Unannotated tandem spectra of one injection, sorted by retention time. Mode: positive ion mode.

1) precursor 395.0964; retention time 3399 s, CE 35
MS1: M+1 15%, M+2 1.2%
mz	Height
118.9668	5
146.9543	100
164.9889	5
231.0209	6
291.1044	12
377.2533	13

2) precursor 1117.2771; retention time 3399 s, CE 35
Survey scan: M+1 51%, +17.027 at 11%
mz	Height
408.3383	12
599.3124	7
600.3858	37
617.3986	100
793.4260	12
827.7443	15
956.4155	9
1012.4983	17
1099.3701	42
1100.2922	39

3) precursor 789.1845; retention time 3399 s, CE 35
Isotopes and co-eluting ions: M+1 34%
mz	Height
231.0347	9
255.0763	7
273.1837	5
291.2877	4
321.1754	5
339.0568	4
359.0998	5
377.1332	14
395.2203	100
424.9996	13
541.2969	13
607.2004	24
625.3085	16
685.3224	25
727.1520	35
752.6310	6
753.2706	54
770.6144	12
771.3010	26

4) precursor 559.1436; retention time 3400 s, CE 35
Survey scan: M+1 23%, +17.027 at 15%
mz	Height
209.2176	14
225.2684	100
265.0961	36
278.9865	16
291.1938	23
294.2253	64
313.0574	22
395.0592	30
397.0090	13
456.4083	64
514.0445	13
516.4461	30
518.2283	34
526.3434	53
530.7666	23
540.3057	87
541.5524	9

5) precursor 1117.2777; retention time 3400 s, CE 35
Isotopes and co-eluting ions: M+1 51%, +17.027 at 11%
mz	Height
437.1260	6
449.2639	7
599.0702	22
617.3807	100
987.7571	7
1050.6353	15
1081.4172	10
1098.5059	5

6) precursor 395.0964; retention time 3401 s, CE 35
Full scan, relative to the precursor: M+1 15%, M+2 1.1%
mz	Height
119.0236	4
146.9633	100
164.9767	6
231.0247	5
291.1494	12
377.2067	14

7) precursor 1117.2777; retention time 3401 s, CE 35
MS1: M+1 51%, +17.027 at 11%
mz	Height
431.3181	32
448.1356	41
463.0660	10
539.1744	5
599.1232	23
599.9407	25
617.2415	70
618.2596	100
779.1719	18
1020.2366	11
1086.2184	13
1099.9519	17
1100.5911	17

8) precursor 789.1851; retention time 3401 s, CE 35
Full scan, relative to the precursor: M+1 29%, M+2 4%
mz	Height
231.0740	17
255.0718	13
273.0446	8
321.1100	6
339.1332	4
359.1236	5
377.1061	9
395.1384	100
425.0401	16
541.1628	23
607.1926	30
625.3100	13
685.2540	26
703.0600	6
727.2706	41
745.1913	8
753.1817	61
770.7358	12
771.3504	22

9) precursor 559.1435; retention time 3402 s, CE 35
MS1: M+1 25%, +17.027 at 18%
mz	Height
233.1376	34
293.0794	85
317.2247	45
335.4016	41
372.9229	15
414.3370	18
415.6937	31
446.3779	20
485.0843	42
496.4913	21
504.3692	29
532.6331	51
540.4557	100
541.2399	54

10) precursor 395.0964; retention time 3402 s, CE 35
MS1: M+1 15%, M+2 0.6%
mz	Height
119.0491	5
146.9560	100
164.9681	4
231.0850	5
291.2000	14
377.1642	14

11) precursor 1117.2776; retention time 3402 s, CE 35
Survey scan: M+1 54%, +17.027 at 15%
mz	Height
449.1646	14
491.1768	5
541.1840	6
571.4614	8
599.1230	13
617.2786	100
941.3400	11

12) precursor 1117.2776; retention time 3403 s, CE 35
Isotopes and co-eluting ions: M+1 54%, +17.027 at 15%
mz	Height
342.1194	6
403.4327	10
406.2742	11
432.3204	23
527.4623	8
543.4758	4
581.5391	8
599.4443	16
600.3657	44
617.4233	100
618.2814	76
686.9225	15
763.2378	7
780.4323	28
867.6332	10
955.1958	15
956.1908	30
1081.3615	5

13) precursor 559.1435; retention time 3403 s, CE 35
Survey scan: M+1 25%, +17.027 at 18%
mz	Height
189.1474	11
293.0683	7
303.2621	10
309.8855	6
349.4091	6
377.0616	7
395.0870	6
396.1002	23
397.3844	6
403.0756	6
425.4495	15
455.2458	29
456.1196	21
480.5802	6
500.3746	6
510.7605	10
513.3364	9
514.0747	6
523.3080	8
524.1901	26
526.9440	13
528.3174	7
533.3649	6
538.2195	13
540.6526	24
541.6071	51
542.4122	100
551.5605	17

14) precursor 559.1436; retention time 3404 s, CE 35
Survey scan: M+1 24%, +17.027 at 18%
mz	Height
171.2229	27
332.8020	7
339.0533	8
347.2227	15
349.2509	28
357.1519	25
369.1669	9
392.2584	10
394.9614	36
433.2790	19
436.3843	7
437.0500	16
439.2601	25
454.0336	19
462.4383	7
464.2206	15
485.5876	16
487.0471	22
492.0777	59
497.2664	39
498.4374	8
503.4616	36
511.9277	17
512.5724	28
540.8150	49
541.7077	100

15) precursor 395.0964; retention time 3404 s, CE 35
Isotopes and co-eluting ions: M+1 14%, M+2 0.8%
mz	Height
118.9503	6
146.9254	100
165.0383	4
231.0235	4
291.0919	14
377.2254	15

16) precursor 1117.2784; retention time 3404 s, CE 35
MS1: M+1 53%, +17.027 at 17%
mz	Height
341.0817	10
598.7805	65
617.1439	100
650.3219	27
826.7123	22
941.4590	14
955.4347	15

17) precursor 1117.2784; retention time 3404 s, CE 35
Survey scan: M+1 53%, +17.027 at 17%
mz	Height
365.3356	13
366.2334	4
392.0642	6
433.1542	8
449.2176	30
491.2954	6
525.2020	8
571.2437	20
572.2319	9
600.0062	35
617.2761	100
618.1754	70
822.2970	10
955.7217	26
964.5186	6
1004.8699	12
1099.3733	6

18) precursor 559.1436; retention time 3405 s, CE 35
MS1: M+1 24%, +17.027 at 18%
mz	Height
218.9344	9
229.1127	18
236.9718	8
291.3639	8
294.2092	9
303.3039	9
369.9185	9
376.9521	33
377.9888	41
379.2437	18
395.9977	35
397.4639	11
404.3547	13
414.0813	23
473.2895	12
478.5522	20
479.5236	11
505.5665	16
513.4488	22
523.3654	24
524.4206	30
525.3187	17
528.3165	31
528.9603	10
532.2350	10
540.7067	42
541.3597	69
542.2529	100

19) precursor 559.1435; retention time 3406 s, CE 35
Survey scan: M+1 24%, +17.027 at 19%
mz	Height
242.3055	16
255.2888	16
256.2473	10
294.9679	16
316.3927	26
325.1273	13
375.2402	38
377.2159	18
379.2479	27
381.2985	10
395.3337	21
422.4700	11
433.2342	18
436.0818	10
454.3604	13
461.2850	12
469.4994	10
485.4882	10
497.0442	30
498.4036	35
501.5302	10
514.3124	11
515.3927	16
516.6593	17
522.8771	15
530.4871	26
540.4123	42
541.4547	100

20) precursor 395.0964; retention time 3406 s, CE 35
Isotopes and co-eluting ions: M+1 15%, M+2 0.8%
mz	Height
119.0057	5
146.9368	100
164.9243	6
231.0841	5
291.1604	14
377.1274	12

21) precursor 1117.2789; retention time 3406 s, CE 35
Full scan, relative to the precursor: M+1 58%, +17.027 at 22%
mz	Height
324.1162	9
490.8132	9
555.1735	13
599.4674	14
617.2314	100
861.5217	5
967.5952	12
1072.5037	10
1081.3469	6
1098.3878	6

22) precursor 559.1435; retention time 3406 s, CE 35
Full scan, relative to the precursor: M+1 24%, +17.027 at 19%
mz	Height
273.0778	14
293.2585	16
315.2879	10
325.0504	12
358.9319	13
360.3861	13
361.2470	11
377.2034	18
378.2654	9
379.3486	22
394.9918	32
396.2900	18
397.3913	8
455.1249	11
456.2173	12
478.3627	8
483.5038	9
496.3615	10
500.4124	10
517.3431	12
519.2739	10
524.3753	10
528.3356	19
531.2466	14
541.3452	100
542.4363	72
543.3835	13
546.0410	12

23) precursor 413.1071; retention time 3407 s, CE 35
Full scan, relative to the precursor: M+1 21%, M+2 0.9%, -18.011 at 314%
mz	Height
147.0232	5
395.1546	100

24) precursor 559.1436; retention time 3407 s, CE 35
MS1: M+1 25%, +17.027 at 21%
mz	Height
174.9267	14
215.0996	9
235.0395	10
259.3248	9
270.7355	17
273.1627	16
293.1360	16
311.3139	11
369.2411	13
373.4495	17
379.1301	23
394.2574	28
395.2121	34
421.2187	17
424.2698	9
427.0391	11
429.4510	15
443.4137	18
455.3182	9
495.0280	12
500.3005	9
514.4694	14
519.2313	13
523.3624	24
540.4266	41
541.4308	100
544.6862	10
550.8480	24

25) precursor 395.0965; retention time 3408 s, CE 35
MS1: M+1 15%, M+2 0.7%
mz	Height
118.9506	6
147.0361	100
165.0733	4
291.1406	12
377.1698	15

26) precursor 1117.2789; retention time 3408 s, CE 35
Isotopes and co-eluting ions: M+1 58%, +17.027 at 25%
mz	Height
441.0652	7
599.2205	11
617.3314	100
639.7520	8
697.3839	7
955.7377	7

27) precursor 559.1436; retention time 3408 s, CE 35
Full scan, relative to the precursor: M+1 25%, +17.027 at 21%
mz	Height
306.2368	6
308.9001	6
343.1826	5
353.1483	5
361.1932	6
365.3672	8
379.1703	18
383.1876	8
395.3203	6
396.4449	7
422.3020	6
435.4719	14
463.4747	5
471.7911	6
477.3397	10
488.5011	6
492.8417	11
499.4644	10
513.4837	6
515.3638	13
517.5745	5
518.3616	7
524.0240	6
528.2429	16
533.5890	8
541.4216	100
542.2985	34
544.4542	28

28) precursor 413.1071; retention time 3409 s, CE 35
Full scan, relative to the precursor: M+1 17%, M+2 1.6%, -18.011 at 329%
mz	Height
147.0238	4
395.0708	100

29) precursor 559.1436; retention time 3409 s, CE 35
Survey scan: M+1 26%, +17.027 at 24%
mz	Height
198.0187	7
221.2435	8
251.2956	6
271.2122	16
273.1920	7
291.9265	8
325.3331	8
361.2841	7
365.3716	10
379.1677	25
393.1860	13
395.0762	15
397.2527	23
401.3748	9
411.1443	11
440.3253	7
445.1551	10
455.1739	9
477.4266	19
491.1682	14
499.3935	19
513.3177	9
522.1746	13
522.9532	9
527.2341	6
530.4548	22
540.6148	100
541.4208	73

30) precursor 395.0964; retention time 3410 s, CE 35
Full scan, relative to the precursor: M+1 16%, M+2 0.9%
mz	Height
119.0342	4
146.9462	100
165.0515	5
291.0795	13
377.1083	11

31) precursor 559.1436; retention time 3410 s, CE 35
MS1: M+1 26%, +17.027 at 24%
mz	Height
271.3414	21
334.1649	12
347.1605	13
359.2983	22
379.0726	51
380.0846	12
385.1451	12
395.3032	21
395.9828	14
402.4709	18
433.1877	15
434.2818	12
460.2192	14
468.3201	14
479.5826	23
487.4803	15
500.3186	29
514.2292	15
515.4306	35
516.3784	23
528.3566	13
532.2696	25
533.4462	15
535.2961	19
541.2415	86
542.0849	100
544.1182	27
551.3155	16

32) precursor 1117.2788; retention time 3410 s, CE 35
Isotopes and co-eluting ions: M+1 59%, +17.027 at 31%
mz	Height
447.5128	6
555.4725	8
558.5443	8
571.1366	5
599.4241	31
617.3218	100
683.4459	5
753.8929	5
792.5426	4
812.6360	4
955.3201	5
1040.4731	6
1098.7345	10
1099.5334	8

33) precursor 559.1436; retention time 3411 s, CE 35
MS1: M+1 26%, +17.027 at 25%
mz	Height
229.1926	10
270.9924	14
281.0835	5
285.1620	7
325.1081	17
358.7472	9
365.0641	7
377.3672	6
379.0048	27
395.2475	32
405.2573	8
411.8430	7
421.0164	5
435.1895	6
438.0063	8
441.2326	6
455.2275	14
470.4329	6
510.3619	6
511.8815	13
513.1331	20
514.3920	18
515.4449	9
523.3343	15
531.3624	11
540.2081	72
541.3145	100
544.4506	16

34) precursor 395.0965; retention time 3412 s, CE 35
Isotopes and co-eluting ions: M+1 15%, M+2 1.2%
mz	Height
119.0481	4
146.9684	100
164.9277	4
291.0615	12
377.1662	14

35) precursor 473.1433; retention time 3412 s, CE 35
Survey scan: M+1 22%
mz	Height
147.0251	83
165.0755	4
308.9277	100
390.8081	5
405.4669	4
429.4024	6
454.2921	16
455.2376	19

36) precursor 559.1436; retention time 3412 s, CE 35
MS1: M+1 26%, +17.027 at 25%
mz	Height
233.2914	21
237.8878	12
293.0970	20
303.2292	12
307.2203	12
379.3369	57
395.4106	22
397.3026	11
430.2106	17
436.4069	24
454.2679	11
456.3491	11
462.4224	30
470.3738	10
484.5684	13
486.8421	10
505.2047	28
509.1682	13
513.2300	16
515.4604	17
523.2555	29
525.2786	21
527.1949	19
528.3425	34
531.5142	11
541.2466	100
542.3576	23
550.5891	55

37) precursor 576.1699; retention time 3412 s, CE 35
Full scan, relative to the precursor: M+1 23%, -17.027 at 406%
mz	Height
255.2412	5
395.2042	100
465.1410	7
541.1584	4
557.2642	6
558.5317	20

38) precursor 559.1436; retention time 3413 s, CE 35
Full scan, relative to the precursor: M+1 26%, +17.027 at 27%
mz	Height
229.2629	8
269.1215	5
271.2824	6
329.1816	8
359.1108	15
368.0901	7
379.0178	26
391.2349	6
395.1357	52
407.3566	8
429.0581	12
437.2513	6
443.9207	12
455.2332	27
469.2812	7
476.8611	8
483.4207	7
495.6065	8
498.5267	7
511.9963	13
513.4322	13
515.4615	8
523.1082	14
530.9211	5
540.1843	26
541.4078	100
543.6126	16
549.3923	12

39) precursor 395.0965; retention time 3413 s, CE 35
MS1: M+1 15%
mz	Height
118.9953	5
146.9572	100
165.1013	5
291.1719	15
377.1130	14

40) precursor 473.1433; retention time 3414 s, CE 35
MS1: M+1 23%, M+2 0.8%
mz	Height
146.9416	99
308.3496	17
309.0016	100
454.4287	15
455.2305	12

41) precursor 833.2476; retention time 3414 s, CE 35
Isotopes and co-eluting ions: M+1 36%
mz	Height
271.0951	65
433.1768	8
519.1777	100
585.2766	5

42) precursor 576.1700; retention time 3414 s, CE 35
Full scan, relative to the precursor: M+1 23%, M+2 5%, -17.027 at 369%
mz	Height
395.0979	100
447.2125	6
465.1288	6
557.6137	7
558.6392	12

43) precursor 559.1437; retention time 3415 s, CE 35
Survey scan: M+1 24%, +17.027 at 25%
mz	Height
257.0110	5
311.3373	5
319.0528	7
351.3254	10
361.1826	6
377.3397	13
379.1880	10
384.0341	7
395.1580	49
402.4008	5
414.3326	7
427.2208	6
435.2380	8
437.7145	5
455.0951	26
457.0943	9
471.4372	8
498.6530	7
511.3406	5
513.2881	5
515.4196	9
522.4756	5
523.3047	8
527.4319	9
528.0638	5
540.3354	58
541.3162	100
541.9326	5

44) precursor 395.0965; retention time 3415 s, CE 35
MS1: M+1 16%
mz	Height
118.9697	5
146.9243	100
165.0163	5
291.1743	12
377.2076	12

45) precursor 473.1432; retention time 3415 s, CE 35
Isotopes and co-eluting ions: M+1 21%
mz	Height
146.9492	87
165.0829	5
308.9516	100
429.3052	4
454.4424	10
455.2177	20

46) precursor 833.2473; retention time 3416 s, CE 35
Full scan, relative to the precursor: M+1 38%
mz	Height
271.0938	64
433.1168	8
519.1609	100
585.3384	5

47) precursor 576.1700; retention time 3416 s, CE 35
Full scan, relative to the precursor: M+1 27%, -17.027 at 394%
mz	Height
395.1433	100
447.2048	8
465.0272	16
557.3880	8
558.3909	9
559.2081	4

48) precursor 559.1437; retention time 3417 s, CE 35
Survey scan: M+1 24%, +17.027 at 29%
mz	Height
188.0859	9
225.1593	10
241.2122	25
271.1609	13
311.2560	9
335.3129	8
339.0157	8
341.1482	11
355.1567	9
395.2842	54
397.2714	25
421.1813	8
424.5121	16
428.6905	8
433.5303	21
455.1987	12
467.6581	10
480.1481	9
482.2789	9
513.0193	37
513.6802	9
515.0908	12
528.6643	13
529.5571	10
531.1848	11
540.4984	41
541.2402	100
542.3492	18

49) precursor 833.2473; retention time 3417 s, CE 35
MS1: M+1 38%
mz	Height
271.1190	64
433.1552	9
519.1681	100
585.2639	5

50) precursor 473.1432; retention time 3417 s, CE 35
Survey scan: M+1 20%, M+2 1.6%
mz	Height
146.9521	93
309.0961	100
454.3054	9
455.3177	22

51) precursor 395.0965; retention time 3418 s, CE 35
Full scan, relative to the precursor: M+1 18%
mz	Height
118.9336	4
146.9691	100
165.0890	5
291.2112	13
377.1230	11

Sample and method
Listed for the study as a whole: Petroselinum crispum, blank sample
Mass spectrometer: LTQ-FT (Thermo Fisher Scientific)
Sample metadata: cultivar: Paramount; organism: Petroselinum crispum; treatment: cultivation shelf grown, 34S labeled; tissue: shoot
Title: LC-MS analysis of parsley
